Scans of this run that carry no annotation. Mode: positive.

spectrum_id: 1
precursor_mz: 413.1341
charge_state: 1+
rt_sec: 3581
x: [175.003, 210.149, 306.075, 323.082, 337.212, 341.092, 341.253, 348.242, 355.223, 369.240, 378.116, 385.081, 395.066, 395.276, 395.779, 396.069, 396.127, 396.285, 404.282, 404.784, 405.287]
intensity: [5, 2, 3, 3, 4, 6, 6, 3, 2, 2, 5, 2, 100, 3, 20, 42, 41, 14, 21, 93, 10]

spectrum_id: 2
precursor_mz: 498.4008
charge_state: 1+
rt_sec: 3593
x: [132.008, 142.830, 145.051, 153.046, 167.087, 183.992, 188.171, 255.170, 272.197, 284.345, 337.212, 348.106, 348.167, 348.354, 354.238, 355.223, 356.790, 369.147, 371.266, 372.249, 382.233, 386.937, 399.296, 414.004, 437.092, 445.417, 453.343, 454.291, 454.347, 464.276, 480.986, 481.103, 481.302, 481.338, 482.286, 482.343]
intensity: [3, 3, 3, 3, 4, 4, 3, 10, 4, 3, 30, 4, 3, 3, 22, 20, 3, 3, 12, 7, 10, 3, 3, 4, 3, 3, 8, 4, 23, 6, 5, 14, 50, 100, 17, 28]

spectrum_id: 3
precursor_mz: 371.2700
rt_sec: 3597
x: [227.175, 244.202, 336.228, 337.212, 339.218, 353.255, 354.238]
intensity: [4, 14, 11, 39, 2, 6, 100]

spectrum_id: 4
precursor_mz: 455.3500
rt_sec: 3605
x: [209.165, 210.149, 210.168, 211.152, 226.191, 227.195, 327.284, 336.228, 337.232, 344.310, 418.326, 436.336, 437.340, 455.350]
intensity: [25, 7, 23, 6, 9, 8, 4, 9, 23, 2, 7, 92, 9, 100]

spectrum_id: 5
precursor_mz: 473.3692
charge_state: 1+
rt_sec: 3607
x: [210.150, 244.202, 245.236, 323.190, 324.200, 330.273, 337.212, 338.215, 339.219, 340.084, 342.211, 350.066, 351.147, 354.239, 355.223, 356.226, 357.228, 370.231, 373.196, 394.850, 412.318, 428.087, 429.073, 437.076, 437.286, 437.322, 438.297, 450.792, 455.086, 455.114, 455.153, 455.301, 455.321, 456.093, 456.309, 457.530]
intensity: [7, 8, 3, 6, 9, 4, 19, 23, 5, 3, 4, 24, 4, 9, 18, 29, 5, 4, 10, 3, 4, 10, 4, 4, 7, 3, 11, 5, 24, 4, 5, 81, 100, 4, 19, 3]

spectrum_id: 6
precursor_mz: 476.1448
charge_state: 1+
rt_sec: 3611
x: [175.003, 280.920, 346.066, 350.066, 368.076, 369.079, 377.093, 384.050, 402.360, 405.087, 408.051, 431.086, 432.090, 432.156, 442.075, 449.078, 450.060, 459.043, 459.075, 459.100, 459.163, 460.086, 467.346]
intensity: [2, 2, 2, 4, 13, 3, 4, 100, 2, 16, 6, 3, 22, 2, 27, 8, 22, 6, 4, 27, 3, 39, 2]

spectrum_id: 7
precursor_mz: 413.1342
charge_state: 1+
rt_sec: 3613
x: [175.003, 323.081, 341.092, 395.066, 396.070]
intensity: [2, 4, 5, 100, 11]

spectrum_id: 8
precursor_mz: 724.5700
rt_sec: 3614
x: [323.185, 384.170, 505.103, 506.106, 523.113, 524.117, 616.171, 631.153, 651.402, 670.061, 671.065, 679.119, 679.409, 680.479, 706.205, 706.455]
intensity: [2, 3, 13, 32, 38, 100, 5, 2, 2, 13, 2, 3, 3, 2, 6, 3]

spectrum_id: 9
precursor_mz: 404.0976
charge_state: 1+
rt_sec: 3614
x: [210.149, 227.176, 228.161, 242.139, 260.077, 323.183, 327.252, 330.223, 330.359, 331.254, 331.745, 332.238, 336.226, 337.212, 338.241, 338.735, 339.228, 340.260, 340.751, 347.740, 359.059, 372.222, 375.990, 382.403, 385.082, 385.233, 385.961, 386.084, 386.236, 386.284, 386.765, 394.786, 395.276, 395.769]
intensity: [3, 3, 2, 3, 2, 2, 4, 16, 2, 6, 13, 18, 2, 5, 4, 19, 5, 3, 5, 2, 21, 3, 3, 2, 62, 16, 2, 60, 31, 2, 7, 38, 79, 100]

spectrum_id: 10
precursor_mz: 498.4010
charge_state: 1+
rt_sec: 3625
x: [143.832, 195.775, 221.839, 241.156, 244.201, 255.170, 256.003, 272.198, 336.230, 337.212, 337.794, 354.239, 355.223, 368.220, 369.220, 369.238, 371.265, 372.249, 382.233, 405.389, 436.261, 436.514, 453.322, 453.340, 454.349, 463.295, 471.314, 471.352, 480.988, 481.105, 481.302, 481.338, 482.101, 482.286, 482.342]
intensity: [3, 3, 3, 4, 5, 13, 3, 5, 4, 32, 3, 22, 20, 3, 3, 3, 10, 9, 15, 3, 6, 3, 3, 3, 16, 5, 3, 4, 5, 13, 59, 100, 3, 23, 35]

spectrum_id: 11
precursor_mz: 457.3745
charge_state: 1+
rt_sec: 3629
x: [209.165, 210.149, 210.168, 211.171, 226.191, 227.176, 227.195, 244.202, 260.197, 314.280, 330.275, 336.229, 337.212, 338.234, 339.237, 343.307, 354.239, 370.233, 420.331, 421.317, 422.265, 422.301, 436.336, 437.340, 438.342, 439.058, 439.093, 439.297, 439.326, 439.349, 440.276, 440.312]
intensity: [8, 3, 10, 5, 3, 2, 3, 15, 2, 3, 12, 4, 11, 5, 7, 7, 27, 3, 3, 3, 4, 32, 13, 8, 95, 3, 13, 7, 60, 23, 5, 100]

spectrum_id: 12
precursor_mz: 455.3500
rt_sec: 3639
x: [209.165, 210.149, 210.168, 211.152, 226.191, 227.195, 327.284, 336.228, 337.232, 418.326, 436.336, 437.340, 455.350]
intensity: [24, 7, 23, 6, 8, 8, 4, 9, 23, 8, 100, 9, 97]

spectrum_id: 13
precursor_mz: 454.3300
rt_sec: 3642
x: [209.166, 210.150, 210.169, 226.192, 326.282, 336.229, 337.233, 343.308, 417.324, 435.335, 436.338]
intensity: [34, 7, 4, 10, 3, 22, 4, 2, 6, 100, 48]

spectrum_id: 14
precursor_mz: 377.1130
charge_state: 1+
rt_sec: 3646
x: [303.039, 321.051, 331.071, 349.082, 377.113]
intensity: [3, 15, 23, 100, 93]

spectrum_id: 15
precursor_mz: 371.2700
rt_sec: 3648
x: [227.176, 244.202, 336.228, 337.212, 339.218, 353.255, 354.239, 371.265]
intensity: [5, 15, 11, 43, 3, 6, 100, 6]

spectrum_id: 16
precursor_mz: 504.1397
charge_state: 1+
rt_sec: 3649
x: [308.160, 337.213, 368.077, 384.050, 411.060, 411.098, 412.045, 414.080, 441.072, 441.190, 442.111, 458.134, 459.080, 459.139, 459.206, 459.280, 485.076, 486.058, 486.110, 487.093, 489.850]
intensity: [4, 2, 5, 15, 4, 9, 93, 2, 6, 8, 3, 9, 14, 100, 4, 23, 10, 5, 5, 33, 2]

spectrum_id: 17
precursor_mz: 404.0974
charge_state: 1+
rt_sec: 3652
x: [210.147, 245.186, 277.225, 307.201, 331.254, 331.745, 337.213, 340.753, 341.195, 358.056, 359.059, 371.245, 375.991, 385.082, 385.233, 385.963, 386.085, 386.187, 386.204, 386.236, 386.280, 394.786, 395.277, 395.767, 395.786]
intensity: [3, 4, 2, 2, 4, 4, 5, 2, 3, 3, 18, 4, 3, 70, 13, 2, 60, 3, 3, 32, 100, 12, 54, 10, 2]

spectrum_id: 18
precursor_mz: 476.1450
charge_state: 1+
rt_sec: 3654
x: [368.076, 431.087, 441.072, 458.135, 459.082]
intensity: [3, 12, 80, 3, 100]

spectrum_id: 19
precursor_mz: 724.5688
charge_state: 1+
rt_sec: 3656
x: [505.104, 506.107, 523.114, 524.117, 631.151, 670.061, 679.413, 706.203]
intensity: [14, 38, 41, 100, 2, 6, 2, 6]

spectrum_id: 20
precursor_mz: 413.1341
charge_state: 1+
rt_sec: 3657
x: [175.003, 323.082, 341.092, 395.066, 396.069]
intensity: [3, 4, 5, 100, 7]

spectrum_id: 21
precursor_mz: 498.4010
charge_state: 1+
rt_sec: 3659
x: [224.008, 225.998, 243.285, 244.202, 255.170, 304.010, 336.219, 337.212, 354.239, 355.223, 371.266, 372.250, 382.233, 385.102, 392.461, 424.315, 436.132, 454.288, 454.347, 463.293, 464.275, 471.353, 480.987, 481.105, 481.302, 481.338, 482.061, 482.285, 482.316, 482.343]
intensity: [3, 3, 3, 6, 10, 3, 4, 36, 23, 26, 10, 9, 16, 3, 3, 8, 3, 4, 20, 4, 4, 7, 7, 13, 44, 100, 4, 17, 8, 22]

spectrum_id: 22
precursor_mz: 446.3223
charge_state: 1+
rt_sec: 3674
x: [118.054, 118.960, 119.839, 206.814, 255.169, 269.150, 291.190, 295.301, 300.882, 322.027, 350.205, 351.253, 384.071, 391.993, 402.179, 411.060, 429.072, 429.106, 429.221, 429.286, 430.053, 430.270, 437.822, 438.323]
intensity: [4, 4, 4, 4, 9, 4, 9, 4, 5, 5, 6, 4, 16, 4, 8, 6, 100, 4, 10, 31, 6, 5, 33, 6]

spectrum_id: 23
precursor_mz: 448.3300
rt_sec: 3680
x: [113.050, 126.839, 130.049, 144.160, 151.137, 197.933, 205.133, 209.164, 256.174, 276.900, 304.014, 336.228, 337.204, 367.208, 368.911, 375.859, 385.081, 403.092, 403.230, 411.023, 412.045, 421.046, 429.281, 430.075, 430.226, 430.290, 431.086, 431.299, 439.321, 439.798]
intensity: [3, 3, 3, 3, 2, 3, 9, 5, 3, 4, 4, 6, 5, 2, 3, 3, 4, 100, 5, 3, 6, 4, 4, 18, 10, 8, 3, 7, 5, 4]

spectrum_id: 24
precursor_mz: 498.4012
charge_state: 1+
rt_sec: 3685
x: [154.086, 244.202, 244.773, 252.055, 255.170, 302.073, 313.006, 331.966, 337.214, 354.240, 370.172, 376.287, 438.223, 453.145, 453.344, 455.778, 470.043, 470.371, 480.128, 480.355, 481.104, 481.340, 481.550]
intensity: [2, 3, 2, 2, 3, 2, 2, 2, 5, 7, 2, 2, 2, 3, 100, 2, 3, 5, 12, 9, 4, 32, 2]

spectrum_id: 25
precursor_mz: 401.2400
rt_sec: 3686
x: [210.149, 227.176, 228.160, 242.175, 337.213, 369.239, 383.255]
intensity: [6, 4, 4, 8, 43, 100, 6]

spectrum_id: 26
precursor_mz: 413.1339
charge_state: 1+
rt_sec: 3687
x: [142.025, 165.931, 171.841, 175.002, 197.862, 216.958, 239.139, 240.142, 246.980, 254.140, 255.143, 264.124, 269.727, 271.165, 272.169, 286.959, 295.999, 304.025, 305.028, 338.205, 342.075, 369.079, 369.236, 378.118, 382.206, 386.066, 395.066, 395.779, 396.069, 396.128, 396.221, 396.285, 401.258, 404.282, 404.784, 405.285]
intensity: [3, 3, 3, 6, 3, 3, 5, 6, 3, 8, 5, 4, 4, 27, 32, 3, 3, 5, 4, 4, 6, 20, 6, 5, 8, 28, 48, 12, 100, 43, 5, 13, 6, 17, 72, 15]

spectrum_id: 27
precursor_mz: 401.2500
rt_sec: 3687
x: [210.149, 227.176, 228.160, 242.176, 337.213, 369.239, 370.242, 383.255]
intensity: [8, 4, 5, 9, 46, 100, 3, 6]

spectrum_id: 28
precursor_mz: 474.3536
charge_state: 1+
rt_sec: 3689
x: [121.056, 157.018, 159.984, 164.905, 180.076, 200.237, 218.246, 226.750, 240.160, 259.202, 289.755, 314.208, 315.192, 347.107, 350.066, 351.073, 351.393, 362.862, 367.223, 382.233, 399.249, 400.243, 401.254, 414.259, 429.073, 429.223, 429.269, 430.985, 431.087, 432.270, 436.429, 436.777, 442.256, 456.119, 456.284, 456.327]
intensity: [5, 4, 3, 4, 4, 4, 4, 4, 5, 56, 4, 5, 12, 4, 7, 5, 4, 3, 11, 24, 100, 13, 8, 4, 18, 70, 18, 4, 4, 7, 4, 4, 50, 17, 7, 26]

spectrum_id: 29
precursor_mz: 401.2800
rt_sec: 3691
x: [210.149, 227.176, 228.160, 242.175, 337.213, 369.239, 383.255]
intensity: [6, 4, 5, 8, 43, 100, 6]

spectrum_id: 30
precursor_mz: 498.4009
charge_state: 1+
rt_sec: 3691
x: [159.092, 210.149, 224.128, 241.155, 244.202, 255.170, 272.196, 336.229, 337.212, 354.239, 354.277, 355.223, 370.233, 371.265, 372.249, 382.233, 409.170, 453.188, 453.307, 454.254, 454.290, 454.348, 463.293, 464.275, 471.320, 471.351, 471.376, 480.986, 481.104, 481.302, 481.338, 482.104, 482.287, 482.318, 482.343, 498.401]
intensity: [5, 9, 3, 4, 5, 10, 8, 3, 33, 30, 3, 26, 4, 11, 11, 20, 3, 6, 3, 3, 7, 6, 4, 6, 4, 5, 5, 9, 22, 60, 100, 5, 22, 8, 26, 5]

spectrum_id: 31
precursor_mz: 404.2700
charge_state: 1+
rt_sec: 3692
x: [338.215, 339.219, 340.221, 370.242, 371.244, 372.247, 386.262]
intensity: [5, 4, 13, 13, 12, 100, 5]

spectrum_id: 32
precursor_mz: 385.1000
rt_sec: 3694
x: [175.003, 198.149, 208.133, 210.079, 210.149, 211.152, 220.061, 226.144, 240.159, 242.175, 243.178, 244.181, 255.170, 257.186, 258.182, 293.186, 298.176, 335.196, 337.208, 350.066, 352.195, 352.231, 353.207, 356.056, 357.058, 362.769, 366.062, 366.212, 367.092, 367.222, 367.270, 368.077, 368.218, 368.254, 375.279, 375.762]
intensity: [15, 6, 6, 4, 12, 13, 4, 13, 14, 40, 71, 9, 5, 4, 4, 3, 14, 11, 3, 8, 5, 5, 100, 13, 4, 4, 4, 8, 11, 33, 6, 53, 4, 13, 7, 4]

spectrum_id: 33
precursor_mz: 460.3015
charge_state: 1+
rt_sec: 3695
x: [122.894, 122.993, 210.053, 335.238, 338.970, 352.110, 415.141, 415.256, 416.151, 419.010, 437.020, 441.958, 442.069, 442.111, 442.131, 442.316, 451.329, 451.819, 452.313, 457.534]
intensity: [5, 6, 7, 7, 7, 7, 18, 100, 6, 16, 12, 8, 14, 78, 59, 18, 18, 11, 21, 7]

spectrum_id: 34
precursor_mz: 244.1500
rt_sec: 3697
x: [84.081, 194.118, 209.165, 212.128, 212.157, 226.144, 227.175]
intensity: [21, 5, 2, 77, 3, 100, 3]

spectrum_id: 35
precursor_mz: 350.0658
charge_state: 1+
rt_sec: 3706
x: [304.024, 321.051, 322.034, 350.066]
intensity: [11, 3, 100, 39]

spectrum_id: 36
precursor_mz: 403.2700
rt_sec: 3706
x: [337.212, 338.215, 339.218, 369.238, 370.242, 371.244, 385.082, 385.260]
intensity: [2, 3, 15, 7, 12, 100, 4, 5]

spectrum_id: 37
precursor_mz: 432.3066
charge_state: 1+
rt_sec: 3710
x: [387.090, 387.180, 396.051, 414.080, 414.231]
intensity: [12, 19, 3, 100, 3]

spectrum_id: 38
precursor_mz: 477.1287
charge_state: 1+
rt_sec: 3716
x: [175.003, 302.105, 323.736, 350.066, 350.217, 367.402, 368.076, 369.080, 384.050, 405.087, 408.050, 414.081, 421.088, 431.087, 432.051, 432.090, 442.075, 449.077, 449.374, 450.061, 458.134, 458.975, 459.042, 459.100, 460.084, 467.811]
intensity: [6, 7, 3, 5, 2, 3, 24, 5, 100, 8, 8, 3, 2, 3, 3, 18, 22, 3, 2, 13, 3, 7, 5, 36, 36, 5]

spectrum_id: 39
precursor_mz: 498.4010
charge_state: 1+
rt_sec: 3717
x: [337.213, 354.241, 453.345, 480.129, 480.358, 481.340]
intensity: [2, 3, 100, 10, 3, 14]

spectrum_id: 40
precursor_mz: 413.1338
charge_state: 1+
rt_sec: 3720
x: [175.003, 271.166, 272.168, 279.029, 304.023, 306.075, 323.081, 324.065, 337.206, 341.092, 341.253, 342.077, 355.222, 369.233, 378.117, 385.081, 386.066, 395.066, 395.276, 395.779, 396.053, 396.127, 396.285, 404.282, 404.784, 405.286]
intensity: [11, 5, 2, 3, 2, 3, 5, 2, 3, 4, 5, 7, 2, 2, 5, 3, 35, 100, 5, 11, 60, 29, 7, 36, 50, 6]

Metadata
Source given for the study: environmental samples
Acquired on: LTQ Orbitrap Velos Pro
Sample: time: day 0; setting: Laurel stream; treatment: DBNPA biocide; health: hydraulic fracturing impacted; material: stream water; microcosm type: abiotic
Data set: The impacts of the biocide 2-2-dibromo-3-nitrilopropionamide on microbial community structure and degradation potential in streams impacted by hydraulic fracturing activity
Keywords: DBNPA, small molecule, bromine, stream water, fracking, metabolite
